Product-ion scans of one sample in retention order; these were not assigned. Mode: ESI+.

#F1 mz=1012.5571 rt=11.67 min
major: 146.981 / 226.950 / 625.528 / 626.524 / 749.515 / 750.514 / 751.542 / 808.587 / 809.591 / 810.599 / 811.605
minor: 164.994 / 603.527 / 604.531 / 621.489 / 625.396 / 625.466 / 627.524 / 628.525 / 723.479 / 749.355 / 752.540 / 782.547 / 782.576 / 809.496 / 810.708 / 812.603 / 876.571

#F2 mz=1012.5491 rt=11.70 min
major: 146.982 / 226.955 / 625.518 / 627.522 / 749.520 / 750.493 / 750.525 / 751.534 / 752.535 / 808.584 / 809.591 / 810.600 / 811.607
minor: 158.971 / 294.934 / 603.505 / 603.548 / 625.447 / 626.519 / 628.524 / 750.434 / 808.338 / 809.495 / 810.398 / 812.611 / 876.534 / 876.572 / 878.584

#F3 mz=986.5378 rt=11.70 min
major: 146.984 / 226.956 / 577.523 / 599.478 / 599.521 / 723.496 / 724.509 / 780.536 / 782.451 / 782.571 / 783.558 / 784.578
minor: 184.058 / 224.158 / 286.158 / 294.946 / 442.908 / 598.503 / 600.490 / 725.506 / 780.469 / 782.408 / 783.458 / 784.407 / 784.516 / 808.580 / 850.544 / 851.547

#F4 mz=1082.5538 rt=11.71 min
major: 146.981 / 226.948 / 625.490 / 749.500 / 750.523 / 751.530 / 808.464 / 808.588 / 809.597 / 810.604 / 811.597 / 876.569
minor: 146.946 / 158.962 / 362.888 / 467.246 / 627.536 / 749.405 / 750.443 / 750.486 / 751.472 / 782.555 / 806.537 / 808.289 / 809.459 / 876.505 / 877.580 / 878.581

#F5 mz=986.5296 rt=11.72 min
major: 146.982 / 226.961 / 599.486 / 723.488 / 724.489 / 782.566 / 783.573 / 784.585
minor: 294.916 / 362.912 / 575.498 / 600.444 / 600.516 / 721.462 / 724.414 / 725.500 / 749.508 / 780.482 / 780.545 / 781.571 / 782.368 / 782.428 / 783.464 / 808.531 / 808.594 / 810.616 / 850.490 / 850.553

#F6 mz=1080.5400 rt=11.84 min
major: 146.980 / 625.518 / 749.477 / 749.510 / 750.510 / 751.505 / 808.456 / 808.581 / 809.584 / 810.603 / 811.536 / 811.600
minor: 188.012 / 226.946 / 474.943 / 626.505 / 627.508 / 782.492 / 782.550 / 783.596 / 807.451 / 808.368 / 812.567 / 876.536 / 876.586 / 878.572 / 878.619 / 988.480

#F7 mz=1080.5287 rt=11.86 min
major: 146.982 / 226.948 / 749.511 / 751.514 / 782.583 / 808.446 / 808.578 / 809.581 / 810.498 / 810.592 / 811.596 / 876.564 / 878.569
minor: 474.909 / 603.523 / 625.505 / 626.499 / 627.505 / 627.549 / 749.459 / 750.514 / 751.449 / 752.515 / 782.514 / 804.531 / 811.497 / 812.608 / 946.605

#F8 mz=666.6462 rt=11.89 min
major: 311.294 / 312.296 / 666.644
minor: 117.964 / 158.967 / 200.940 / 226.950 / 309.280 / 363.917

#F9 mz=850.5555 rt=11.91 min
major: 146.981 / 577.518 / 578.525 / 599.418 / 599.495 / 600.508 / 723.498 / 724.505 / 782.558 / 783.569 / 784.588
minor: 146.937 / 164.993 / 226.955 / 265.258 / 575.510 / 577.318 / 578.490 / 597.448 / 597.499 / 601.496 / 721.443 / 725.479 / 780.496 / 780.566 / 782.372 / 782.449 / 784.479

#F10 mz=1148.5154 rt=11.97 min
major: 146.985 / 226.953 / 625.508 / 782.565 / 808.579 / 809.465 / 809.592 / 810.505 / 810.556 / 810.607 / 811.591 / 876.560 / 877.566 / 878.582 / 879.596
minor: 749.424 / 749.507 / 749.548 / 750.512 / 751.392 / 751.493 / 782.471 / 804.520 / 810.443 / 811.508 / 813.638 / 832.573 / 879.553

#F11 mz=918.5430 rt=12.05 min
major: 146.980 / 577.511 / 599.491 / 600.502 / 723.498 / 724.489 / 780.542 / 782.461 / 782.563 / 783.562 / 784.563
minor: 164.992 / 184.078 / 226.946 / 270.968 / 599.416 / 601.520 / 721.488 / 722.473 / 723.412 / 724.414 / 725.514 / 781.568 / 782.355 / 782.400 / 784.502 / 808.544 / 810.611

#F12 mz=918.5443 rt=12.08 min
major: 146.981 / 226.946 / 577.508 / 599.493 / 600.483 / 723.487 / 724.496 / 725.511 / 782.560 / 783.546 / 784.570
minor: 146.947 / 164.995 / 184.073 / 578.516 / 579.513 / 597.448 / 598.479 / 721.475 / 724.448 / 780.512 / 780.562 / 782.441 / 783.344 / 783.409 / 794.487 / 808.585 / 809.609

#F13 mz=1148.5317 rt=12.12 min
major: 184.073 / 751.527 / 808.494 / 808.581 / 809.592 / 810.592 / 811.608 / 876.569
minor: 146.985 / 443.278 / 603.547 / 749.406 / 749.507 / 750.436 / 750.518 / 760.571 / 782.494 / 782.561 / 783.517 / 783.565 / 784.595 / 804.559 / 808.382 / 808.432 / 810.324 / 811.481 / 878.501 / 878.577

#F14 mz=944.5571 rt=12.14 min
major: 146.981 / 603.538 / 605.564 / 625.513 / 626.512 / 627.535 / 749.506 / 750.512 / 751.533 / 808.487 / 808.581 / 809.578 / 810.475 / 810.593 / 811.598
minor: 95.089 / 164.990 / 184.069 / 604.519 / 605.528 / 628.544 / 749.419 / 752.534 / 782.573 / 809.467 / 811.493 / 811.538 / 812.569

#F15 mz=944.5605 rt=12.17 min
major: 146.981 / 603.539 / 625.521 / 626.514 / 627.480 / 627.531 / 749.515 / 750.512 / 751.526 / 752.523 / 808.583 / 809.590 / 810.597 / 811.591
minor: 226.953 / 265.258 / 604.532 / 605.551 / 606.554 / 627.329 / 628.529 / 749.382 / 751.402 / 782.575 / 808.368 / 810.445 / 811.481 / 812.584

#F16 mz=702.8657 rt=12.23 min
major: 158.963 / 226.950 / 362.922
minor: 227.955 / 294.934 / 430.913

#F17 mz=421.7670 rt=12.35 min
major: 125.003 / 163.014 / 174.994 / 181.026 / 184.070 / 185.002 / 189.008 / 191.003 / 199.026 / 201.016 / 203.003 / 225.039 / 333.154 / 334.154 / 335.164 / 336.168 / 337.174 / 339.214 / 351.161 / 353.173 / 355.187 / 375.219 / 376.195
minor: 240.106 / 338.192 / 354.172 / 356.175 / 357.239

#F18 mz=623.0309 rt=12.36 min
major: 331.950 / 351.959 / 393.970 / 413.974 / 415.969 / 455.987 / 475.993 / 477.989 / 539.901 / 540.004 / 541.013 / 558.016 / 623.031
minor: 125.993 / 184.074 / 247.934 / 269.934 / 287.945 / 289.938 / 291.944 / 329.968 / 352.914 / 353.963 / 371.958 / 373.969 / 457.983 / 478.989 / 559.020

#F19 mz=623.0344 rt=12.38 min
major: 331.955 / 393.968 / 413.978 / 415.965 / 455.984 / 475.993 / 477.984 / 540.004 / 541.000 / 558.017 / 623.032
minor: 204.976 / 269.938 / 274.929 / 287.945 / 289.931 / 291.940 / 309.952 / 333.955 / 336.945 / 351.956 / 353.937 / 353.960 / 371.945 / 373.969 / 396.944 / 416.955 / 457.990

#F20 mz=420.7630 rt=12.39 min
major: 163.014 / 181.018 / 183.029 / 184.074 / 185.011 / 189.002 / 190.997 / 203.017 / 241.058 / 255.059 / 256.005 / 331.129 / 331.207 / 333.152 / 334.167 / 335.167 / 336.150 / 336.170 / 337.175 / 339.166 / 339.209 / 351.145 / 353.181 / 354.183 / 355.124 / 355.193 / 358.237 / 375.228

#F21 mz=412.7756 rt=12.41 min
major: 125.000 / 163.017 / 181.027 / 319.196 / 337.204 / 338.207 / 339.217 / 341.232 / 355.210 / 357.236 / 359.248
minor: 137.001 / 184.069 / 216.979 / 230.872 / 258.043 / 320.200 / 321.205 / 322.193 / 323.232 / 338.178 / 340.199 / 340.225 / 358.235 / 360.175 / 360.236 / 365.247 / 367.255

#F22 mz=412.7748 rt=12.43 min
major: 125.000 / 163.017 / 319.198 / 337.205 / 338.213 / 339.216 / 357.231 / 359.248
minor: 102.974 / 164.018 / 181.031 / 184.074 / 216.980 / 315.887 / 319.148 / 320.188 / 323.220 / 335.177 / 339.155 / 340.227 / 341.226 / 355.205 / 359.202 / 360.196 / 360.229 / 367.190 / 367.253 / 377.263

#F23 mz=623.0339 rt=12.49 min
major: 289.944 / 331.951 / 351.958 / 393.969 / 413.975 / 415.971 / 455.985 / 475.992 / 477.990 / 540.005 / 541.011 / 558.015 / 623.031
minor: 125.993 / 245.938 / 287.948 / 290.918 / 291.940 / 311.948 / 329.956 / 333.948 / 349.960 / 353.957 / 373.963 / 395.960 / 411.978 / 457.983 / 478.973

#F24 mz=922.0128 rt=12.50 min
major: 301.137 / 922.019
minor: 138.058 / 187.936 / 226.954 / 339.259 / 496.342 / 622.024 / 813.903 / 870.119

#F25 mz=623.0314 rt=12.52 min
major: 331.955 / 393.966 / 413.978 / 415.970 / 455.984 / 475.994 / 477.990 / 540.007 / 541.011 / 558.017 / 623.034
minor: 269.939 / 287.943 / 289.944 / 291.936 / 311.947 / 329.959 / 333.947 / 351.957 / 352.946 / 353.956 / 373.962 / 395.974 / 457.981 / 478.989 / 495.996

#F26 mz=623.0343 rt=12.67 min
major: 331.954 / 393.971 / 413.978 / 415.969 / 455.987 / 475.993 / 477.991 / 540.007 / 541.012 / 558.019 / 623.034
minor: 125.990 / 245.934 / 269.933 / 274.932 / 287.947 / 289.939 / 290.931 / 291.941 / 329.958 / 333.952 / 351.960 / 353.955 / 371.963 / 373.962 / 457.982 / 478.978 / 559.019

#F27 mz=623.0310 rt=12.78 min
major: 331.954 / 393.971 / 413.977 / 415.972 / 455.985 / 475.994 / 477.991 / 540.006 / 541.007 / 558.015 / 623.031
minor: 125.992 / 274.933 / 287.941 / 289.942 / 290.930 / 291.937 / 311.949 / 329.958 / 333.946 / 349.963 / 351.962 / 352.948 / 353.956 / 373.964 / 457.986 / 478.980

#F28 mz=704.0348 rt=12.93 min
major: 622.022 / 644.012 / 645.027
minor: 462.902 / 535.945 / 643.874 / 684.077

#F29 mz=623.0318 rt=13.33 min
major: 331.953 / 393.969 / 413.976 / 415.972 / 455.986 / 475.994 / 477.989 / 540.006 / 541.009 / 558.017 / 623.031
minor: 245.937 / 248.979 / 287.947 / 289.942 / 291.938 / 309.952 / 329.955 / 333.951 / 351.958 / 352.943 / 353.952 / 373.962 / 395.964 / 457.984 / 478.989 / 559.017

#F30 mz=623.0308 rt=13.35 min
major: 331.953 / 393.970 / 413.977 / 415.969 / 455.986 / 475.993 / 477.989 / 540.006 / 541.008 / 558.018 / 623.030
minor: 125.992 / 245.938 / 269.935 / 287.948 / 289.942 / 290.925 / 291.937 / 311.946 / 329.956 / 333.951 / 351.957 / 353.955 / 373.964 / 395.963 / 457.985 / 478.992 / 559.022

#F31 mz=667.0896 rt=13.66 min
major: 540.012 / 622.030 / 623.027
minor: 239.097 / 250.918 / 539.985 / 558.037 / 622.889 / 622.961

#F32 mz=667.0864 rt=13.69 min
major: 540.011 / 558.037 / 622.026 / 623.027
minor: 219.933 / 342.958 / 477.985 / 539.951 / 557.996 / 621.688

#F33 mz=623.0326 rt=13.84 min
major: 331.954 / 393.971 / 413.977 / 415.972 / 455.989 / 475.995 / 477.989 / 540.006 / 541.008 / 558.018 / 623.032
minor: 125.991 / 269.936 / 287.950 / 289.945 / 290.928 / 291.939 / 309.950 / 329.956 / 333.949 / 351.958 / 352.942 / 353.956 / 373.960 / 457.982 / 476.992 / 478.988 / 559.018

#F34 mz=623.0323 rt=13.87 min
major: 331.953 / 393.970 / 413.979 / 415.975 / 455.987 / 475.993 / 477.991 / 540.005 / 541.010 / 558.019 / 623.031
minor: 204.975 / 245.938 / 269.936 / 287.948 / 289.943 / 291.940 / 311.947 / 329.950 / 333.949 / 349.964 / 351.960 / 353.953 / 373.967 / 395.962 / 457.985 / 478.985 / 559.024

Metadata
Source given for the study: animalia
Instrument: maXis
Preparation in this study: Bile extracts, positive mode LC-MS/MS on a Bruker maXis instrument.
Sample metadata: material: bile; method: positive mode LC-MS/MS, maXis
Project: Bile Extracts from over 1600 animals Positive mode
